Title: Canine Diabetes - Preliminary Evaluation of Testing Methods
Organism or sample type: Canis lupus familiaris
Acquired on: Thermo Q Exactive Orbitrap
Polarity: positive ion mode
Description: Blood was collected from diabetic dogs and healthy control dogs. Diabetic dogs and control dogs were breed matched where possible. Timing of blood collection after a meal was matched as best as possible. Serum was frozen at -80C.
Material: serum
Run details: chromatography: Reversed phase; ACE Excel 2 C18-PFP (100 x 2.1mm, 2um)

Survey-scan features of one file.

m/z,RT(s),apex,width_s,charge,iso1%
140.0679,791,1.1e6,7,1,6
92.5031,791,2.1e5,6,-,-
297.2415,791,4.7e5,2,1,20
279.2310,791,3.0e5,3,1,18
82.0221,791,1.9e5,24,-,-
104.0301,792,5.2e5,23,-,-
167.0124,792,1.4e6,23,-,-
313.6404,792,2.0e5,2,-,-
570.3540,793,1.2e6,3,1,37
304.6540,793,2.0e5,3,2,38
199.1687,793,4.1e5,3,1,14
313.2341,793,2.7e5,7,-,-
125.9859,794,3.7e5,22,-,-
99.0137,794,2.0e5,9,-,-
89.0081,794,6.2e5,4,-,-
396.3308,794,2.3e5,3,1,20
70.0124,794,1.9e5,20,-,-
454.2917,795,5.8e5,3,1,25
528.3073,795,7.7e5,3,1,35
255.2309,796,6.6e5,2,1,19
89.0081,797,6.3e5,2,-,-
508.3386,797,7.8e5,4,1,30
111.0506,797,2.1e5,10,-,-
480.3432,797,1.9e5,4,1,29
352.3055,798,2.5e5,3,1,22
89.0081,798,5.7e5,4,-,-
302.3043,798,7.4e5,3,1,21
92.5031,799,2.3e5,7,-,-
546.3539,800,6.9e5,3,1,32
111.0524,800,2.0e5,2,-,-
314.6378,800,4.5e5,2,2,31
313.6401,800,9.4e5,3,2,39
304.6538,800,7.9e5,3,2,36
312.6402,800,3.7e5,3,2,41
592.3360,800,5.8e5,2,1,32
308.2785,800,2.5e5,4,-,-
313.2346,801,2.4e5,7,1,18
267.1711,801,2.7e5,2,1,16
89.0080,801,5.1e5,1,-,-
298.6448,801,1.8e5,4,2,58
